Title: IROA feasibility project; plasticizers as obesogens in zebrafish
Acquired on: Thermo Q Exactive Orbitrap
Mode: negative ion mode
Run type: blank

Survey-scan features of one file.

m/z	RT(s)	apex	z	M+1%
164.034	1021	5.9e4	-	-
213.053	1021	5.4e4	-	-
136.039	1021	5.4e4	-	-
201.053	1021	4.0e4	-	-
199.037	1021	3.9e4	-	-
186.066	1021	3.4e4	-	-
189.066	1021	3.0e4	-	-
204.053	1021	2.5e4	-	-
151.039	1021	2.3e4	-	-
250.085	1021	2.2e4	-	-
224.080	1021	2.0e4	-	-
175.051	1021	7.6e4	-	-
210.066	1021	6.2e4	-	-
177.042	1021	6.1e4	-	-
198.066	1021	5.8e4	-	-
224.069	1021	5.0e4	-	-
187.074	1021	5.0e4	-	-
210.053	1021	4.6e4	-	-
215.069	1021	4.4e4	-	-
225.089	1021	4.4e4	-	-
212.068	1021	3.4e4	-	-
175.038	1021	1.7e4	-	-
216.053	1021	1.4e4	-	-
162.042	1022	7.2e4	-	-
196.050	1022	5.6e4	-	-
189.042	1022	5.4e4	-	-
137.023	1022	4.4e4	-	-
111.033	1022	4.3e4	-	-
222.053	1022	4.1e4	-	-
78.009	1022	3.4e4	-	-
211.063	1022	2.1e4	-	-
181.040	1022	8.5e4	-	-
184.026	1022	8.4e4	-	-
221.059	1022	8.2e4	-	-
187.062	1022	8.1e4	-	-
181.027	1022	8.0e4	-	-
197.047	1022	7.9e4	-	-
148.027	1022	7.7e4	-	-
168.021	1022	7.6e4	-	-
84.009	1022	7.5e4	-	-
178.028	1022	7.5e4	-	-
194.035	1022	7.3e4	-	-
180.044	1022	7.1e4	-	-
191.036	1022	7.1e4	-	-
164.047	1022	7.0e4	-	-
162.031	1022	6.8e4	-	-
76.006	1022	6.7e4	-	-
148.015	1022	6.7e4	-	-
182.060	1022	6.6e4	-	-
168.056	1022	6.6e4	-	-
212.058	1022	6.2e4	-	-
195.068	1022	6.2e4	-	-
164.025	1022	5.9e4	-	-
174.055	1022	5.9e4	-	-
210.078	1022	5.8e4	-	-
139.030	1022	5.6e4	-	-
236.069	1022	5.5e4	-	-
233.058	1022	5.4e4	-	-
160.016	1022	5.2e4	-	-
185.034	1022	5.2e4	-	-
197.071	1022	5.2e4	-	-
190.016	1022	5.0e4	-	-
186.054	1022	5.0e4	-	-
208.050	1022	4.5e4	-	-
152.939	1022	4.4e4	-	-
198.054	1022	4.3e4	-	-
211.038	1022	4.2e4	-	-
196.038	1022	4.2e4	-	-
234.054	1022	4.1e4	-	-
196.026	1022	4.0e4	-	-
209.047	1022	3.9e4	-	-
205.052	1022	3.9e4	-	-
180.019	1022	3.8e4	-	-
195.031	1022	3.8e4	-	-
176.046	1022	3.7e4	-	-
112.028	1022	3.7e4	-	-
199.063	1022	3.6e4	-	-
222.065	1022	3.5e4	-	-
208.038	1022	3.5e4	-	-
224.058	1022	3.4e4	-	-
210.042	1022	3.3e4	-	-
220.050	1022	3.3e4	-	-
219.042	1022	3.2e4	-	-
139.018	1022	3.1e4	-	-
171.019	1022	2.9e4	-	-
185.083	1022	2.9e4	-	-
187.038	1022	2.9e4	-	-
223.063	1022	2.7e4	-	-
227.068	1022	2.7e4	-	-
194.059	1022	2.6e4	-	-
201.066	1022	1.7e4	-	-
239.069	1022	1.6e4	-	-
205.027	1022	1.4e4	-	-
248.068	1022	1.3e4	-	-
225.077	1022	1.3e4	-	-
96.009	1022	8.1e4	-	-
126.022	1022	7.8e4	-	-
193.051	1022	7.3e4	-	-
101.014	1022	6.4e4	-	-
207.055	1022	6.3e4	-	-
